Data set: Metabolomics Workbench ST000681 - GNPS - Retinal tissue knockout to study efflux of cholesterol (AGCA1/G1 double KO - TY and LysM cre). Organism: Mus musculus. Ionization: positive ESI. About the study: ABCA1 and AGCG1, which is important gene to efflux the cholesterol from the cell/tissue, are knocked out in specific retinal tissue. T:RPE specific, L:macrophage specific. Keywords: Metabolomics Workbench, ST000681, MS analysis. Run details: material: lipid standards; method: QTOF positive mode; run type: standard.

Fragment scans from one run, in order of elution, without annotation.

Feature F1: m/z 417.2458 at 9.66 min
301.1403, int 100
350.3423, int 37
417.2465, int 31
350.2251, int 4
371.2398, int 3

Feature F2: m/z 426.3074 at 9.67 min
301.1414, int 100
417.2465, int 90
426.3056, int 58
350.3424, int 36
409.2814, int 31
101.0609, int 11
371.2345, int 5
175.1334, int 5
203.1260, int 4
87.0451, int 3

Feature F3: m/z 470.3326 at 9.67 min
426.3066, int 100
470.3319, int 94
301.1432, int 71
417.2472, int 64
409.2808, int 64
453.3034, int 40
350.3410, int 32
175.1333, int 15
371.2439, int 13
203.1270, int 9
59.0508, int 7
233.1718, int 7
87.0458, int 7
426.2468, int 6
217.1447, int 5
117.0892, int 5
425.3059, int 5
372.8828, int 4
417.1181, int 4
417.1708, int 3
261.1742, int 3
385.1756, int 3
335.2354, int 3

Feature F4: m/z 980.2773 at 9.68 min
980.2773, int 100
470.3328, int 46
453.3075, int 19
417.2483, int 18
426.3041, int 17
409.2827, int 17
301.1406, int 16
429.0920, int 11
426.2637, int 9
299.0593, int 8
503.0976, int 7
355.0711, int 7
350.3409, int 5
239.0915, int 5
175.1344, int 4
503.1221, int 4
233.1731, int 3
203.1329, int 3
963.2606, int 3
261.1677, int 2
385.1918, int 2
470.2899, int 2
251.1861, int 2
470.2680, int 2
417.1999, int 2
371.2530, int 2
470.2347, int 2
415.0347, int 2
417.0335, int 2
344.9702, int 2
359.0441, int 2
426.3343, int 2
425.3150, int 1
391.2281, int 1
291.2232, int 1

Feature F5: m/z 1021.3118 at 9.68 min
980.2750, int 100
470.3307, int 22
429.0895, int 15
980.5787, int 11
503.1094, int 10
355.0691, int 10
417.2426, int 10
426.3075, int 9
409.2788, int 8
299.0655, int 8
453.3121, int 7
301.1423, int 5
426.2880, int 4
980.7673, int 4
359.0304, int 4

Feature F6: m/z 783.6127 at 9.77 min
783.6163, int 100
699.4964, int 43
740.6779, int 21
601.5168, int 11
579.5347, int 9
523.4724, int 9
467.4063, int 7
495.4388, int 6
439.3802, int 5

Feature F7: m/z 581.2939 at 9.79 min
302.1440, int 100
303.1466, int 75
301.1421, int 72

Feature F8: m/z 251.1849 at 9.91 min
235.1706, int 100
149.0222, int 57
251.1833, int 50
59.0507, int 43
121.0317, int 13
179.1057, int 13
218.1086, int 7
205.1193, int 7
117.0930, int 6
233.1801, int 6
149.0627, int 5
209.1797, int 5
128.9512, int 4
205.1320, int 4
177.0519, int 3
167.0385, int 3

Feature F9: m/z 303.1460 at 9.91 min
303.1464, int 100
235.1672, int 49
251.1833, int 34
149.0214, int 30
205.1215, int 9
179.1051, int 8
177.0550, int 8
218.1091, int 7
175.1334, int 7
213.1065, int 6
251.1115, int 6
233.1238, int 6
251.1528, int 5
251.0984, int 4
149.0571, int 3
149.0674, int 3
251.2357, int 2
205.0946, int 2
268.1983, int 2
164.0802, int 2
229.1063, int 2
220.9719, int 2
218.9602, int 2
59.0638, int 2
209.1780, int 2
88.1109, int 2
251.0385, int 2
243.0964, int 2
239.0183, int 2

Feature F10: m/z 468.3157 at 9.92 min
303.1463, int 100
468.3220, int 34
251.1813, int 19
235.1660, int 13
175.1299, int 13
283.1763, int 11
149.0218, int 9
213.1086, int 7
451.2955, int 7
303.1897, int 6
285.0119, int 6
372.8961, int 5
451.3573, int 5
115.0730, int 5
173.1124, int 5
59.0509, int 4
173.0802, int 3
302.9778, int 3
205.1825, int 3
302.9987, int 3

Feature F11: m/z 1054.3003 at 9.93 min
579.5348, int 100
1054.2910, int 24
694.5383, int 16
413.2647, int 4

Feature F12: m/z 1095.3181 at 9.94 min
579.5334, int 100
1054.3031, int 60
1095.3236, int 19
694.5433, int 15
355.0693, int 7
429.0914, int 5
413.2732, int 4
503.1111, int 4
